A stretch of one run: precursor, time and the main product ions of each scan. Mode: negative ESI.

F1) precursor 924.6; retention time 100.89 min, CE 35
mass/charge,int
311.5,16.0
409.3,7.2
429.5,12.9
430.3,16.4
480.3,100.0
481.4,89.6
594.4,33.0
595.3,26.1
627.8,8.1
634.0,10.4
697.9,18.2
751.4,38.5
866.1,11.4
907.6,18.0

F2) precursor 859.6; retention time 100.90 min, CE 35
mass/charge,int
279.3,47.9
280.4,20.3
281.2,100.0
282.1,16.7
296.9,14.6
305.3,14.7
417.3,40.3
577.1,57.4
577.9,26.8
579.4,69.8
806.5,19.8
814.1,29.2
815.8,19.0
824.7,31.7

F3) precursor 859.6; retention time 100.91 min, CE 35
mass/charge,int
279.3,67.3
281.3,29.6
291.2,47.0
293.3,27.0
417.3,46.3
419.4,29.3
515.0,28.7
578.9,100.0
580.6,33.4
589.6,30.7
596.4,29.8
801.5,45.3
817.8,32.9
825.6,55.7

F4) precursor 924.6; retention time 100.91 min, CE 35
mass/charge,int
279.2,5.8
429.0,17.7
430.2,27.6
480.3,83.9
481.3,100.0
535.5,11.5
594.3,49.2
595.4,40.5
751.5,35.7
795.6,6.0
835.9,12.4
861.1,14.4
863.7,7.5
866.7,11.7

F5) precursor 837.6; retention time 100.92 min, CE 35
mass/charge,int
243.4,59.0
506.4,35.0
515.2,44.1
533.8,64.5
593.5,24.2
599.4,60.8
619.1,21.6
750.3,100.0
764.0,20.2
765.6,22.2
774.6,45.8
800.6,89.3
818.6,42.7
819.5,65.7

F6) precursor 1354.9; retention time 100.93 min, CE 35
mass/charge,int
1140.2,96.3
1164.4,100.0
1336.7,50.1

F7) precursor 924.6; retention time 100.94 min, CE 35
mass/charge,int
429.3,16.0
430.2,8.7
480.3,99.6
481.4,100.0
535.5,6.0
536.5,10.1
594.3,54.1
595.3,25.9
750.1,5.9
751.3,31.0
769.5,7.8
865.6,5.5
879.8,5.1
907.3,11.3

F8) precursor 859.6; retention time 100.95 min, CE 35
mass/charge,int
279.4,39.3
309.3,65.3
417.4,66.6
515.3,64.6
545.2,32.9
580.4,43.6
744.2,25.1
761.7,23.0
789.3,50.8
804.0,31.6
817.3,37.6
823.6,47.5
825.6,63.0
843.8,100.0

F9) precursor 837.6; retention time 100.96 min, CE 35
mass/charge,int
283.5,65.9
419.1,26.5
465.0,84.7
749.3,45.3
750.5,100.0
757.6,31.2
774.8,47.1
776.9,33.6
779.6,55.2
792.6,34.1
801.5,93.8
802.2,40.3
819.7,40.0
820.5,86.5

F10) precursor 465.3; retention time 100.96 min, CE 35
mass/charge,int
377.0,2.2
405.6,3.3
421.4,2.3
423.4,7.0
429.2,3.8
431.2,2.6
449.3,100.0
450.3,17.5
451.1,2.6
452.2,2.7

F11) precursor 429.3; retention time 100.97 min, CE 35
mass/charge,int
169.0,13.9
255.4,13.4
256.2,41.7
295.2,8.0
339.3,25.8
341.5,23.7
343.5,10.3
357.4,8.1
359.2,8.1
360.4,11.0
387.5,62.0
413.3,100.0
414.1,8.1
415.1,12.0

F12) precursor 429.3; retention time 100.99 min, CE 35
mass/charge,int
255.2,100.0
337.4,6.3
339.5,9.5
341.2,10.2
348.6,3.4
355.6,2.1
385.7,2.4
411.4,3.7

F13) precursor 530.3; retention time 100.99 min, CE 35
mass/charge,int
281.0,2.5
331.0,2.4
429.3,3.0
480.3,100.0

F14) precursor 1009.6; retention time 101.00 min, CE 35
mass/charge,int
295.2,6.5
311.4,5.4
313.4,44.6
397.2,42.6
415.2,39.6
575.5,3.7
677.2,22.3
692.7,3.9
693.4,39.5
709.0,4.6
711.3,23.2
971.2,7.0
972.8,12.5
973.4,100.0

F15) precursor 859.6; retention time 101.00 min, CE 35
mass/charge,int
279.3,34.0
293.2,19.3
294.4,16.5
309.1,34.4
391.5,20.9
415.2,20.6
525.4,14.8
581.7,16.0
741.3,13.6
789.6,14.7
799.0,17.5
807.6,18.1
817.9,16.5
825.2,100.0

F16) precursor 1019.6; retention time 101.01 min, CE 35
mass/charge,int
417.6,26.9
431.4,33.0
677.7,64.5
690.1,31.8
833.9,33.1
958.1,89.3
974.8,14.0
1001.9,100.0

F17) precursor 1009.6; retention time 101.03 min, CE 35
mass/charge,int
311.3,4.1
313.4,41.4
397.1,50.2
398.1,2.6
415.3,27.9
575.6,3.6
659.7,2.7
677.4,20.5
693.2,43.8
710.0,4.0
711.3,16.3
971.3,8.8
972.9,24.5
973.5,100.0

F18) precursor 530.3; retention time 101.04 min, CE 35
mass/charge,int
480.3,100.0

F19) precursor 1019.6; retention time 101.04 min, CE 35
mass/charge,int
443.2,31.6
703.5,34.3
787.9,30.8
860.8,17.4
885.6,42.6
932.9,76.4
939.2,24.7
945.1,16.7
957.7,17.6
958.5,29.0
974.0,27.1
1001.1,100.0

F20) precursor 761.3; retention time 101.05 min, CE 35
mass/charge,int
254.4,13.2
255.5,15.8
265.3,13.2
409.3,12.2
425.3,57.2
485.1,11.7
544.9,25.0
673.4,100.0
674.6,34.9
718.0,18.0
741.8,15.6
743.8,40.3
745.7,12.6
761.5,18.8

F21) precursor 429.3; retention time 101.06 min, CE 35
mass/charge,int
255.2,100.0
281.4,5.3
293.3,5.4
325.3,6.5
337.2,10.0
339.4,35.1
341.4,29.5
357.2,11.8
367.4,5.5
368.3,9.4
385.0,17.8
392.3,6.0
399.2,5.4
411.4,22.9

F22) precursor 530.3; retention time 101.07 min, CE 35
mass/charge,int
480.4,100.0

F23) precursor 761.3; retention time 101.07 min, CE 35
mass/charge,int
255.2,20.1
256.5,8.8
281.2,9.7
409.4,8.7
419.3,9.7
425.2,41.8
545.0,10.1
673.4,100.0
674.4,11.7
690.0,9.7
701.5,14.6
716.6,10.3
743.7,38.0
761.6,25.8

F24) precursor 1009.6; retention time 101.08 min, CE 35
mass/charge,int
295.3,5.6
311.3,7.8
312.5,3.3
313.3,36.4
397.2,34.1
415.2,26.6
575.5,3.7
677.2,18.3
692.5,4.6
693.4,30.2
711.3,13.1
971.3,5.4
972.7,34.0
973.4,100.0

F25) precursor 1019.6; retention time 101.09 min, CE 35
mass/charge,int
295.6,100.0
315.2,29.0
416.1,48.9
731.6,88.6
957.4,31.4
959.4,33.6
960.7,57.4
984.3,95.3
1001.7,37.1

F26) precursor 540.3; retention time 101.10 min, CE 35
mass/charge,int
480.3,100.0

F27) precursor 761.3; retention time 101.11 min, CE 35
mass/charge,int
255.4,19.1
281.1,16.8
425.4,100.0
485.2,11.4
507.4,13.8
545.1,52.5
649.6,8.1
673.6,62.9
674.6,34.0
699.7,18.6
702.7,9.5
717.6,24.3
743.5,30.0
761.6,17.3

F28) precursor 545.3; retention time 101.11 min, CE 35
mass/charge,int
425.3,100.0
481.1,8.4
485.0,9.3
527.5,3.7

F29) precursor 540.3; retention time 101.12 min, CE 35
mass/charge,int
480.3,100.0
481.4,42.5

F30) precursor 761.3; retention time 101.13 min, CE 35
mass/charge,int
425.2,6.4
426.5,32.6
486.3,7.9
509.8,12.0
538.3,7.3
545.8,12.9
546.6,6.6
674.5,31.7
675.6,6.5
699.8,19.6
701.1,16.7
701.7,100.0
743.7,23.0
761.4,17.4

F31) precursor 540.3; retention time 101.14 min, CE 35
mass/charge,int
255.3,2.2
480.3,100.0

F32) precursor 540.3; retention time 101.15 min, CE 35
mass/charge,int
480.3,100.0
481.3,70.8
523.3,3.2

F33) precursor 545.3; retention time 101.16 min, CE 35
mass/charge,int
255.3,2.8
309.4,2.4
425.2,100.0
481.0,14.7
485.0,11.2
491.6,4.0
509.3,2.9
527.5,6.4

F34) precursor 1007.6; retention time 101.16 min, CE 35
mass/charge,int
293.3,6.9
311.3,52.8
379.2,7.9
397.2,98.5
415.3,32.3
573.7,2.5
659.0,5.2
676.8,7.1
677.4,35.0
690.6,12.9
691.2,41.3
709.4,25.5
971.2,100.0
972.0,2.5

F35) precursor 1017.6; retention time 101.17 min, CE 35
mass/charge,int
343.4,74.4
560.2,23.2
674.4,39.0
741.2,25.0
791.2,29.0
831.9,22.3
917.9,28.9
937.6,30.7
954.8,37.6
979.5,43.5
981.5,100.0
987.9,42.0
997.1,47.0
1000.0,65.2

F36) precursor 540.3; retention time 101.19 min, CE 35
mass/charge,int
480.3,100.0

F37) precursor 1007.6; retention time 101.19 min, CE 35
mass/charge,int
293.4,5.1
311.2,59.5
379.2,8.0
397.1,90.8
415.3,27.5
573.5,9.1
581.4,4.6
659.2,8.5
677.1,36.1
691.3,49.6
709.0,17.6
709.6,6.2
953.4,4.8
971.2,100.0

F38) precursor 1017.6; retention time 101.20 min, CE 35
mass/charge,int
328.3,94.0
343.4,42.0
397.0,37.9
527.7,55.2
723.0,46.7
880.1,21.5
903.6,48.5
943.7,23.7
944.7,40.1
959.6,72.8
961.0,28.2
981.0,16.8
999.2,100.0
999.8,46.9

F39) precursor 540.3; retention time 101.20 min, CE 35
mass/charge,int
255.2,2.4
480.4,100.0
481.3,63.0
523.5,2.3

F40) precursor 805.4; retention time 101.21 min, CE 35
mass/charge,int
265.2,2.8
283.3,40.6
431.0,11.9
457.4,2.2
497.6,2.9
531.1,10.3
605.1,26.3
704.6,4.2
705.3,100.0
743.6,2.3
744.6,5.5
745.4,4.4
758.4,4.6
787.4,7.1

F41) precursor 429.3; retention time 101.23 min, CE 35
mass/charge,int
144.0,9.4
161.8,8.6
255.2,80.1
256.6,12.9
281.1,17.4
340.5,9.4
371.7,38.8
385.4,17.0
386.3,40.7
397.5,8.0
410.2,10.0
411.5,100.0
412.4,71.9
413.2,27.3

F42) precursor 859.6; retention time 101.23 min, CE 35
mass/charge,int
241.0,23.1
281.3,33.9
297.3,19.5
415.2,19.3
416.9,24.1
579.4,100.0
581.4,17.8
595.3,16.1
723.4,39.8
741.7,14.9
797.7,14.3
816.0,16.7
840.4,15.1
841.7,17.7

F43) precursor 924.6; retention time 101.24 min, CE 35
mass/charge,int
409.4,6.7
429.3,28.5
480.4,100.0
593.7,2.0
594.3,47.6
750.5,22.1
865.5,2.3
905.5,4.4

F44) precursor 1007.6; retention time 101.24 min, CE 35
mass/charge,int
279.3,2.6
293.3,3.7
311.3,50.9
397.2,79.6
415.3,28.9
677.3,21.8
691.3,40.3
708.8,5.9
709.5,13.8
953.5,3.8
969.3,3.9
971.2,100.0
971.9,7.1
989.3,5.3

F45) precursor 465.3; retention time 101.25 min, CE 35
mass/charge,int
237.3,5.4
255.4,5.9
379.6,3.8
391.5,4.1
393.3,4.2
403.5,9.4
405.4,7.0
419.8,3.9
421.4,25.7
429.4,6.2
437.4,5.2
447.4,100.0
448.2,36.5
449.3,54.0

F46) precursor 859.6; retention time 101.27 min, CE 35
mass/charge,int
279.2,55.2
281.1,32.8
363.4,58.8
391.1,29.5
414.9,26.1
415.5,24.5
417.3,39.5
577.2,55.2
579.4,100.0
597.5,69.3
780.4,24.9
811.6,54.0
816.0,47.7
842.8,33.3

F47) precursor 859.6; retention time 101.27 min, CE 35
mass/charge,int
279.2,63.7
281.3,100.0
293.3,47.5
294.2,36.5
297.0,39.8
415.5,29.5
417.4,58.8
419.4,26.5
446.4,23.4
577.3,30.3
579.3,69.6
580.3,40.6
841.8,44.4
842.8,54.9

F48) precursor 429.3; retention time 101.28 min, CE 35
mass/charge,int
160.9,15.5
168.9,6.9
179.1,10.1
230.9,6.0
255.3,100.0
263.3,7.2
275.4,6.0
281.0,8.7
317.2,8.3
329.2,5.2
341.4,25.8
367.6,5.6
411.3,32.3
412.9,12.8

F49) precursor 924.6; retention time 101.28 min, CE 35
mass/charge,int
409.3,8.5
429.3,21.5
480.3,100.0
594.1,31.7
692.0,2.9
750.1,12.4
835.1,5.0
865.4,6.0

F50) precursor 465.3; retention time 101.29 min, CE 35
mass/charge,int
183.1,6.9
210.9,12.0
281.1,8.4
349.1,8.8
371.2,6.8
377.4,6.2
403.5,9.6
421.2,15.4
429.0,5.2
433.3,7.8
447.3,100.0
448.4,43.8
449.4,51.0
450.5,14.6

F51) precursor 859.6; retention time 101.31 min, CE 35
mass/charge,int
279.6,15.4
281.3,55.2
297.0,33.6
417.3,53.1
553.2,11.7
577.4,10.5
579.4,100.0
763.8,16.6
780.1,9.3
781.2,9.2
797.9,21.6
814.2,19.9
823.3,10.5
841.8,74.9

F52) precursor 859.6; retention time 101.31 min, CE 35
mass/charge,int
279.3,52.9
281.4,70.1
282.6,54.9
417.5,100.0
553.4,25.1
577.3,63.5
578.5,34.7
579.4,96.9
580.6,53.4
598.5,23.9
797.4,43.1
816.2,50.0
824.7,46.4
841.7,29.8

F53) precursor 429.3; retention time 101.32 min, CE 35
mass/charge,int
168.9,21.4
179.0,6.8
192.0,8.8
232.9,6.8
255.4,100.0
256.4,15.0
292.4,7.4
324.4,5.6
338.4,5.4
341.5,12.2
351.4,13.9
385.7,5.1
386.5,18.6
411.6,11.8

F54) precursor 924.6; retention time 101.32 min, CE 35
mass/charge,int
409.4,4.8
429.2,22.3
480.3,100.0
535.3,2.4
594.2,32.8
750.4,15.5
865.5,4.5

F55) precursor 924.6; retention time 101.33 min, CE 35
mass/charge,int
409.3,7.7
429.2,20.9
480.3,100.0
481.2,4.0
535.5,2.0
594.2,36.1
750.4,19.4
865.5,2.8

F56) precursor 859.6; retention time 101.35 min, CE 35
mass/charge,int
279.2,22.0
281.4,76.7
297.1,14.6
417.3,23.4
435.2,36.7
537.4,14.3
577.5,19.7
579.6,100.0
580.6,20.5
581.3,20.5
798.0,35.3
813.9,21.1
816.0,16.0
842.8,20.4

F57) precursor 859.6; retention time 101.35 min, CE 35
mass/charge,int
282.5,25.0
291.3,29.0
296.8,16.5
418.3,18.3
578.0,19.3
583.2,15.8
743.5,25.0
777.5,20.9
789.2,43.4
801.8,70.5
815.3,15.1
817.4,63.8
818.2,20.6
843.7,100.0

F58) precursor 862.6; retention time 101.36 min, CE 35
mass/charge,int
348.2,37.3
476.3,63.8
547.4,77.8
564.5,100.0
716.8,44.4
751.7,74.8
755.9,69.4
757.8,58.6
788.8,87.1
801.7,55.1
803.1,41.4
843.8,70.6
844.5,89.6
846.2,96.2

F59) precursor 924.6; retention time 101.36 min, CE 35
mass/charge,int
409.3,6.8
429.2,16.5
430.3,7.6
480.3,100.0
481.3,40.5
535.4,2.0
536.4,2.2
594.3,23.0
595.3,13.7
750.3,8.6
751.1,10.5
865.4,3.9
866.4,4.0

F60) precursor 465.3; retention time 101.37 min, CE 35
mass/charge,int
182.9,3.2
194.8,13.1
213.1,4.7
255.2,5.5
323.4,6.0
407.4,2.1
428.9,4.4
430.3,3.1
446.6,9.9
447.4,100.0
448.4,54.8
449.4,41.9
450.6,14.8

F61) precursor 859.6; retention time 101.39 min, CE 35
mass/charge,int
282.5,43.0
415.7,49.9
417.2,34.0
418.4,22.4
580.3,36.6
603.9,26.8
628.0,36.8
756.8,28.1
770.4,26.9
775.5,28.8
802.1,42.2
817.1,52.8
834.2,69.8
843.7,100.0

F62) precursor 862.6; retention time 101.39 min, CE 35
mass/charge,int
299.1,13.8
430.4,24.0
548.5,13.3
552.7,18.4
576.2,20.7
578.3,30.2
580.5,21.2
690.9,12.5
742.4,19.7
748.0,35.0
817.4,12.5
826.7,22.0
828.5,14.0
844.5,100.0

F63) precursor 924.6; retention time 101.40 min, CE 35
mass/charge,int
256.5,2.5
409.3,3.8
410.4,2.9
429.1,23.5
430.1,11.6
480.3,100.0
481.3,35.6
535.3,3.7
594.3,36.9
595.4,10.4
750.5,10.2
751.4,16.1

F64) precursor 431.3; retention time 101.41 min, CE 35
mass/charge,int
124.9,17.7
227.2,21.1
255.3,45.9
256.5,34.5
257.3,17.5
280.9,40.0
295.3,14.1
333.2,20.3
365.2,13.4
374.8,17.2
386.4,11.7
387.4,44.9
404.5,11.8
413.5,100.0

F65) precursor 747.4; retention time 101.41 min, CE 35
mass/charge,int
283.4,13.8
453.2,41.5
471.4,17.1
513.2,2.2
523.4,18.8
531.2,100.0
573.1,10.5
627.1,11.3

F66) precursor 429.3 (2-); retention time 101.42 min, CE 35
mass/charge,int
255.4,100.0
293.4,5.8
328.8,3.0
337.5,6.5
369.4,4.3

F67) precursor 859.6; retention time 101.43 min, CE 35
mass/charge,int
279.2,33.3
418.2,37.9
431.1,72.0
481.5,29.6
545.5,55.6
583.6,100.0
665.5,27.8
681.2,42.9
789.7,24.5
801.6,40.5
816.2,22.6
817.7,54.6
842.6,71.9
843.8,56.6

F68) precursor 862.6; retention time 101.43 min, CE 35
mass/charge,int
355.6,23.0
389.3,49.1
414.3,63.0
418.4,28.1
491.6,69.8
496.6,66.6
510.4,37.5
605.6,48.2
606.7,28.4
700.6,100.0
802.1,49.9
815.0,37.6
844.2,97.1
845.1,35.6

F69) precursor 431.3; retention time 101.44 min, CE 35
mass/charge,int
122.1,11.5
127.8,12.6
256.4,21.8
257.2,21.0
281.1,14.2
305.5,8.7
339.3,31.1
341.7,9.0
343.3,16.6
387.5,100.0
388.6,14.5
398.3,15.6
412.4,10.2
413.4,90.2

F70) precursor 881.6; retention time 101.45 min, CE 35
mass/charge,int
321.3,3.9
377.3,14.2
429.1,2.4
451.3,100.0
551.2,14.5

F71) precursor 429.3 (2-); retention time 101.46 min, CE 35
mass/charge,int
255.3,100.0
272.4,2.9
280.3,6.3
293.4,3.8
329.1,2.8
337.2,4.8
410.6,5.3

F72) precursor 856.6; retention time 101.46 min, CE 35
mass/charge,int
685.3,86.7
759.6,100.0

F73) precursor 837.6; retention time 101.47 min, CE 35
mass/charge,int
283.3,10.2
297.2,17.6
341.3,9.6
403.4,25.4
413.5,16.3
622.0,9.6
665.2,46.9
735.6,10.8
749.9,23.8
750.6,15.6
776.7,16.8
819.0,38.5
819.8,100.0
821.6,10.9

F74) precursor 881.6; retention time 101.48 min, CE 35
mass/charge,int
321.3,4.9
377.3,11.7
429.3,2.1
451.3,100.0
551.3,11.5

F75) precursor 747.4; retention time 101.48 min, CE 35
mass/charge,int
283.3,13.7
453.2,38.9
471.3,28.3
512.8,6.8
523.3,18.8
531.3,100.0
573.0,14.1
627.2,12.1

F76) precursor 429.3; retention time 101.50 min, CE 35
mass/charge,int
255.2,100.0
337.3,3.2
411.6,2.7

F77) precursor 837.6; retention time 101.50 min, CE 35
mass/charge,int
299.2,32.8
342.6,25.3
419.3,29.2
451.7,57.9
541.4,33.2
583.5,33.0
607.4,33.2
609.7,41.0
684.7,27.9
747.5,28.9
750.5,42.0
775.5,22.3
801.4,26.8
818.9,100.0

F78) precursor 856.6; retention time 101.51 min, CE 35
mass/charge,int
576.3,100.0
775.8,67.0
839.0,51.7

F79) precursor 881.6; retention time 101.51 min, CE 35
mass/charge,int
321.4,3.1
377.3,14.5
451.3,100.0
551.2,18.1

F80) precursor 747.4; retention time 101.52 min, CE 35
mass/charge,int
283.2,17.0
427.2,2.7
453.3,45.9
471.5,23.9
495.4,3.7
513.1,5.9
523.4,15.7
531.2,100.0
572.9,12.0
626.8,2.8
627.4,9.6
687.7,4.8
729.3,5.4

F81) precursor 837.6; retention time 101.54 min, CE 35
mass/charge,int
405.7,38.8
579.7,61.7
649.2,56.8
778.1,89.8
780.5,100.0
819.5,83.3

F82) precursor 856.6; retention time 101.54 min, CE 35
mass/charge,int
343.3,24.2
377.5,16.8
511.4,49.5
575.9,13.0
577.4,32.7
781.6,65.0
784.1,49.8
812.7,20.6
838.2,100.0

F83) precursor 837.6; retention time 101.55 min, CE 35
mass/charge,int
283.6,21.2
325.4,18.1
437.3,31.3
485.4,100.0
541.3,17.2
819.6,47.1
823.5,72.4

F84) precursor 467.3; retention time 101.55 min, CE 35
mass/charge,int
212.2,2.1
381.3,2.3
448.7,8.8
449.4,100.0
450.5,24.0
451.5,6.1

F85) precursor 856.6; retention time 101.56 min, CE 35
mass/charge,int
463.5,69.2
729.9,88.0
770.1,39.6
822.6,100.0

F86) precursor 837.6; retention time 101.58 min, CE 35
mass/charge,int
343.2,21.6
463.6,8.4
539.0,9.4
558.2,83.0
621.5,28.3
669.4,10.3
751.6,100.0
781.7,26.8
801.5,18.6
820.9,15.8

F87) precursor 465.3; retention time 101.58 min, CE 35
mass/charge,int
405.4,2.9
407.5,2.8
423.3,8.7
448.3,2.7
449.4,100.0
450.4,26.3
451.4,3.6

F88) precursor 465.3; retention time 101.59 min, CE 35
mass/charge,int
211.0,3.6
421.6,3.9
447.8,7.7
449.2,100.0
450.4,8.8
451.5,2.6

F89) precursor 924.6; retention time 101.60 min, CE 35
mass/charge,int
409.2,33.1
429.3,54.4
430.5,30.8
480.6,100.0
481.5,43.5
482.4,79.5
508.6,20.9
536.4,47.5
589.7,21.5
596.4,21.4
640.5,33.7
711.6,16.2
716.5,20.1
867.6,45.9

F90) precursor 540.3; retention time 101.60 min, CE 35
mass/charge,int
255.3,2.4
480.3,100.0

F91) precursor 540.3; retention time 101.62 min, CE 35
mass/charge,int
480.3,100.0

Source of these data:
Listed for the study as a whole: food metagenome, blank sample
Mass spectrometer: LTQ-FT (Thermo Fisher Scientific)
Sample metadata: organism: food metagenome; food: Bread
Data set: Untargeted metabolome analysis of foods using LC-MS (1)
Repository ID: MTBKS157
